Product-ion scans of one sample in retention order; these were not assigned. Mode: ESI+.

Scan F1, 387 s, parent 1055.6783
339.269 19
492.312 420
493.314 166
494.315 20
510.321 454
511.324 182
512.326 43
528.331 999
529.335 377
530.337 61
531.348 14

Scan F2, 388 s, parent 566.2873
541.777 999

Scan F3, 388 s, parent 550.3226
107.083 30
135.115 26
147.116 30
161.129 33
177.125 29
215.177 36
229.158 29
236.089 36
321.256 68
322.257 30
339.267 160
340.270 32
397.270 40
492.309 272
493.314 130
494.318 42
504.279 42
514.295 45
515.297 32
520.286 30
522.287 69
530.259 79
531.265 34
532.303 999
533.306 348
534.307 92
538.285 27
548.268 244

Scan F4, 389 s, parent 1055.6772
339.267 17
492.310 475
493.313 170
494.315 26
510.320 476
511.324 143
512.326 25
528.331 999
529.335 296
530.338 67

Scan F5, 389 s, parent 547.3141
215.181 29
236.093 39
321.254 76
330.170 26
339.265 210
340.267 51
410.228 26
443.772 48
453.276 30
461.779 30
492.310 999
493.314 357
494.312 61
510.321 68
511.784 37
520.288 296
520.791 240
521.290 61
521.793 26
529.295 198
529.795 221
530.260 43
530.294 61
532.303 307
533.310 67
538.298 154
538.799 132
539.301 50

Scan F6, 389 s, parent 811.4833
339.260 25
492.310 985
493.314 273
494.316 79
510.319 696
511.324 217
512.326 27
521.322 32
528.263 22
528.334 999
529.335 295
530.334 85
531.341 34
547.302 99
547.807 97
548.315 32
548.814 24
550.309 30
566.296 38
566.784 33
724.062 21
761.215 24
809.509 25

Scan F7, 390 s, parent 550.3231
107.084 22
161.132 22
175.146 22
229.156 23
243.210 20
245.190 21
321.258 27
339.266 78
340.271 26
492.310 153
493.312 50
504.274 33
514.292 58
522.288 30
530.260 59
532.303 999
533.307 318
534.310 63
548.267 173

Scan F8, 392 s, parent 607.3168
123.079 65
502.277 57
538.281 62
547.603 54
548.272 167
560.620 57
564.277 97
566.278 550
567.278 128
568.285 58
582.275 103
584.291 999
585.290 379
586.285 71
586.323 58
587.293 67
587.755 59
602.302 220

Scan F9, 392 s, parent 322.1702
79.056 155
81.071 262
93.068 283
95.084 570
96.086 144
107.084 230
109.099 404
119.083 324
135.117 135
150.135 201
161.133 196
173.135 162
209.146 146
224.003 139
228.015 162
252.022 169
266.129 292
275.139 999
284.145 385
288.052 189
293.149 579
304.154 144

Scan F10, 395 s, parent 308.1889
80.048 150
81.069 107
84.958 48
95.084 109
108.043 496
110.057 48
136.037 999
137.024 61
148.896 46
156.144 86
290.178 176
291.178 49

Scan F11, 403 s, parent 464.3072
149.093 94
175.112 49
189.122 151
203.143 74
204.143 52
232.130 678
233.132 140
250.141 999
251.145 268

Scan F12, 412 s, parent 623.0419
289.942 59
353.956 50
393.967 123
413.976 106
415.970 124
455.987 131
457.981 54
475.994 176
477.987 255
540.007 999
541.003 110
558.015 342

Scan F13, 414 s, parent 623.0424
331.952 80
351.962 68
393.969 173
413.978 140
415.971 100
455.986 183
457.978 71
475.992 276
477.988 391
540.005 999
541.007 129
558.013 259

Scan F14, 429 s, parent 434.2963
69.070 131
79.054 134
81.069 291
83.086 154
93.068 152
95.085 359
105.069 117
109.100 284
123.116 180
133.101 96
134.022 142
135.117 130
136.037 999
147.115 101
152.032 490
154.048 761
180.027 298
204.063 196
218.081 169
219.082 125
232.094 209
246.115 151
250.103 153
260.126 280
264.124 128
334.198 187
416.277 168
417.275 164

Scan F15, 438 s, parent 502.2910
157.012 19
397.239 243
398.247 68
399.237 32
415.252 639
416.252 136
417.267 48
433.262 834
434.265 262
435.267 43
437.251 33
451.271 999
452.275 350
453.272 62
454.281 27
457.306 18
469.280 50

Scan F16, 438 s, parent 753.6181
123.116 27
135.114 42
137.129 24
149.130 89
151.108 22
163.147 51
169.121 37
177.161 46
181.120 29
191.177 33
195.135 54
196.139 25
209.152 61
221.154 23
223.169 38
235.165 32
237.184 22
245.223 50
249.181 49
263.199 52
323.270 69
336.214 38
341.283 173
342.285 64
359.292 999
360.295 195
361.298 37
380.177 53

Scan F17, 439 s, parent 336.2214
58.074 11
67.054 36
79.055 11
80.048 52
82.064 13
83.085 26
92.048 40
93.032 34
95.084 53
96.088 13
97.103 16
108.043 465
109.046 18
109.102 17
110.058 142
111.060 12
136.038 999
137.042 103
138.053 54
149.093 12
154.046 60
155.051 14
164.034 39
183.171 41
220.076 11
292.227 17
318.207 114
319.212 16

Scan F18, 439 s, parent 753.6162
109.099 36
135.115 80
149.130 70
163.148 78
169.119 52
177.163 77
178.164 32
191.175 59
195.135 83
209.156 47
223.165 55
231.208 49
235.168 34
237.179 37
249.184 78
259.202 30
263.199 80
264.202 25
289.217 27
323.272 127
324.274 32
336.216 33
341.281 221
342.291 39
359.293 999
360.296 307
361.300 25
380.180 70

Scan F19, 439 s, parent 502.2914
135.123 16
321.272 20
397.241 187
398.243 53
415.194 32
415.252 554
416.253 189
417.258 32
433.262 695
434.264 276
435.267 23
451.272 999
452.277 319
453.285 31
455.262 16
469.284 32
499.354 16

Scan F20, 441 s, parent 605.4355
192.107 804
412.207 999
415.261 973
516.683 739

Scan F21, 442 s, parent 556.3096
271.117 330
357.181 271
397.239 371
421.271 556
451.278 411
494.320 289
512.312 999
538.285 588
548.264 294

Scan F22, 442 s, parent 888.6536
341.279 70
494.325 999
495.329 193
512.335 402
513.335 203
556.296 32

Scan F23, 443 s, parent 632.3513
506.300 45
524.304 72
532.280 39
550.286 438
551.288 146
552.295 55
568.294 872
569.297 350
569.681 35
570.297 162
586.304 999
587.311 348
588.307 64
589.305 36

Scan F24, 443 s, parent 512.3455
81.069 127
95.085 191
107.085 124
109.100 220
121.099 287
135.115 436
136.038 275
147.115 192
149.130 315
154.048 240
159.116 130
161.131 174
163.146 239
177.126 430
189.162 147
191.140 153
203.177 131
218.079 223
236.090 352
250.105 140
304.151 149
323.270 497
324.275 140
330.169 153
341.282 550
342.286 171
494.325 999
495.330 345

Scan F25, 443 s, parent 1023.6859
341.288 66
494.325 825
495.330 305
496.326 59
512.336 999
513.340 348
514.342 40
1023.674 72

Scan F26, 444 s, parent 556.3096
415.254 49
421.264 56
451.272 56
512.309 213
513.310 49
538.299 55
556.301 999

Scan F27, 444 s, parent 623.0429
289.946 49
311.953 46
329.955 51
331.955 101
351.960 71
393.972 150
413.980 108
415.970 162
455.989 178
457.980 47
475.992 210
477.989 392
540.007 999
541.009 93
558.015 356

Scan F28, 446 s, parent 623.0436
289.945 53
331.951 136
351.961 59
353.953 59
393.969 122
413.974 95
415.974 133
455.987 200
457.983 69
475.994 189
477.988 346
478.989 49
540.005 999
541.007 95
558.022 255

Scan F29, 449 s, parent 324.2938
62.061 173
66.041 77
67.053 444
77.038 65
79.053 268
81.069 858
82.074 70
83.084 100
91.053 166
93.068 201
94.072 84
95.084 999
96.087 112
97.063 118
97.099 57
98.060 145
105.043 111
105.070 206
107.083 270
109.099 153
110.101 64
119.083 111
121.099 96
133.099 115
137.129 61
163.146 70
306.276 254
307.267 57

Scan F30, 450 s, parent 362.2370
79.052 61
81.053 56
81.067 67
95.085 61
97.100 69
108.041 368
109.099 54
110.059 75
119.087 65
134.021 115
135.022 72
136.037 999
152.033 494
204.067 69
219.077 87
232.093 77
246.113 57
274.142 101
321.208 99
339.216 97
344.224 110

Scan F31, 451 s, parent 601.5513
83.084 87
95.084 73
97.064 115
97.102 125
115.074 79
121.102 80
125.094 107
135.116 176
139.111 163
143.105 80
149.129 98
153.125 145
157.122 78
163.145 145
167.140 114
181.157 178
185.151 112
191.176 85
195.171 121
199.167 170
213.184 72
227.201 97
247.240 615
248.244 110
265.250 999
266.256 190
283.262 878
284.264 202

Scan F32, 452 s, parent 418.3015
81.068 68
95.085 75
97.104 72
108.043 283
110.057 71
121.100 62
123.115 94
134.023 133
136.037 999
137.040 211
137.056 280
138.060 86
149.130 58
152.032 296
154.046 192
178.048 67
180.026 148
222.078 59
232.094 82
246.109 121
260.126 137
261.132 85
321.208 328
322.208 94
339.219 698
340.217 108
357.227 360
375.250 105

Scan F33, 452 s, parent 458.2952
95.085 174
165.088 892
166.094 215
321.205 179
339.216 999
340.223 309
357.230 911
440.277 213

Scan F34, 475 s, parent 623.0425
125.990 45
290.932 42
291.937 50
331.949 52
353.952 63
393.968 160
413.977 72
415.978 102
455.983 142
475.993 124
477.989 377
540.005 999
541.005 114
558.017 284
559.023 42

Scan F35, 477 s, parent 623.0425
267.940 43
291.941 41
331.953 119
351.958 51
393.971 128
413.975 116
415.972 118
455.988 138
457.979 48
475.993 171
477.991 264
493.995 43
540.007 999
541.007 125
558.017 339
559.023 45

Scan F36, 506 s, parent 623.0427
269.937 41
289.939 44
291.935 47
331.952 62
351.959 69
393.971 194
413.975 90
415.974 162
455.988 187
475.991 223
477.990 294
540.007 999
541.010 109
558.016 324
559.017 58

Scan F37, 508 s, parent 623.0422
331.956 83
333.948 54
351.960 53
393.967 130
413.980 69
415.968 181
416.957 55
455.981 125
475.993 169
477.990 336
478.990 64
540.003 999
541.011 120
558.013 311

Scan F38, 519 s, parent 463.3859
69.069 73
81.070 27
97.101 48
105.065 28
119.082 27
149.096 100
149.131 32
159.115 36
163.110 60
165.089 999
166.091 117
175.110 29
177.087 67
178.089 31
187.108 28
189.042 28
191.106 102
201.125 51
203.102 77
205.121 154
217.123 62
219.135 79
219.187 27
220.141 31
225.041 32
231.135 52
245.152 48
427.356 91

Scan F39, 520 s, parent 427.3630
69.068 75
81.069 50
83.085 74
95.084 53
105.065 41
119.082 43
121.061 45
137.095 137
149.128 45
159.113 74
163.074 46
163.112 59
165.089 999
166.092 90
173.095 41
175.109 46
177.089 111
184.883 50
189.092 62
191.107 151
199.114 46
205.119 190
231.137 55

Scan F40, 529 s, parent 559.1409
254.960 999

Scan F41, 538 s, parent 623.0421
125.987 53
331.949 54
351.956 53
353.949 47
393.969 178
395.970 46
413.980 104
415.966 123
455.986 152
457.983 56
475.995 201
477.988 441
478.983 47
540.006 999
541.007 116
558.016 289
559.016 44

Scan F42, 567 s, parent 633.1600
80.950 14
139.069 12
147.060 14
223.061 14
225.057 12
355.065 18
356.067 21
357.061 17
633.151 999

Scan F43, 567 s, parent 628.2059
167.058 115
207.031 223
223.060 613
225.045 203
227.018 131
281.051 214
284.812 133
285.009 406
297.074 113
299.061 480
300.063 131
355.068 999
356.068 251
357.064 424
358.076 181
359.028 172
371.099 446
372.098 120
429.080 115
625.047 108

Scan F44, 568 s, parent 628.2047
167.051 74
223.062 333
224.062 106
266.996 80
281.055 113
282.051 105
285.007 127
297.083 77
299.060 385
355.072 999
356.064 152
357.067 139
359.022 112
360.029 113
361.016 69
371.100 188
372.101 88
429.091 124
430.088 88
625.042 65

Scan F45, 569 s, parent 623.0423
125.990 44
287.945 43
289.944 44
331.951 61
351.959 52
371.966 41
393.968 138
395.964 43
413.975 154
415.969 156
455.989 159
457.980 50
475.991 193
477.989 291
540.005 970
541.007 114
558.014 262
559.016 41
623.033 999

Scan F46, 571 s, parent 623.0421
331.950 84
351.962 56
393.969 170
395.961 50
413.974 102
415.972 98
455.988 182
475.997 137
477.987 339
540.006 999
541.006 150
558.018 270

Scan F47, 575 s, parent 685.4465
284.810 91
342.770 59
446.721 51
685.438 999

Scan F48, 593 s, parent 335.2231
69.069 547
71.084 128
79.054 272
81.069 422
83.085 999
85.101 140
86.058 166
86.095 161
88.075 136
91.053 138
93.069 412
95.084 500
97.062 337
97.100 825
100.074 372
107.084 409
109.098 290
111.080 312
111.115 155
114.089 234
121.100 416
125.094 210
128.104 183
135.115 435
139.111 146
149.129 393
163.146 126
296.328 211

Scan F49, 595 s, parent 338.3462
67.053 216
69.069 774
71.084 175
72.080 125
79.054 220
81.069 504
83.085 999
85.100 129
86.059 189
91.052 95
93.068 465
95.084 656
97.063 492
97.100 508
100.075 394
107.084 470
109.099 277
111.079 356
111.116 147
114.090 323
121.099 347
125.095 219
128.105 188
135.115 419
139.110 111
149.131 195
163.146 127
296.330 133

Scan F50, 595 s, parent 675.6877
71.085 39
83.084 45
95.083 29
97.062 45
97.099 54
111.115 33
114.089 29
123.116 49
135.114 53
137.130 40
142.121 29
149.130 40
163.146 41
165.160 29
177.159 53
191.176 67
198.176 33
212.202 28
226.214 56
251.239 28
265.251 31
268.262 27
303.303 202
304.305 33
321.312 204
322.320 96
338.341 999
339.342 275

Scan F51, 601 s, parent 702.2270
149.042 111
197.075 147
223.067 127
225.066 108
281.049 127
285.005 120
287.010 105
299.058 354
307.143 106
341.015 135
355.067 999
356.069 169
357.067 150
359.022 305
360.027 196
371.100 319
372.097 96
373.098 113
430.096 162
432.083 142
699.539 135

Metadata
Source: Homo sapiens
Mass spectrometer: maXis
Material: feces
Clinical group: ulcerative colitis
Title: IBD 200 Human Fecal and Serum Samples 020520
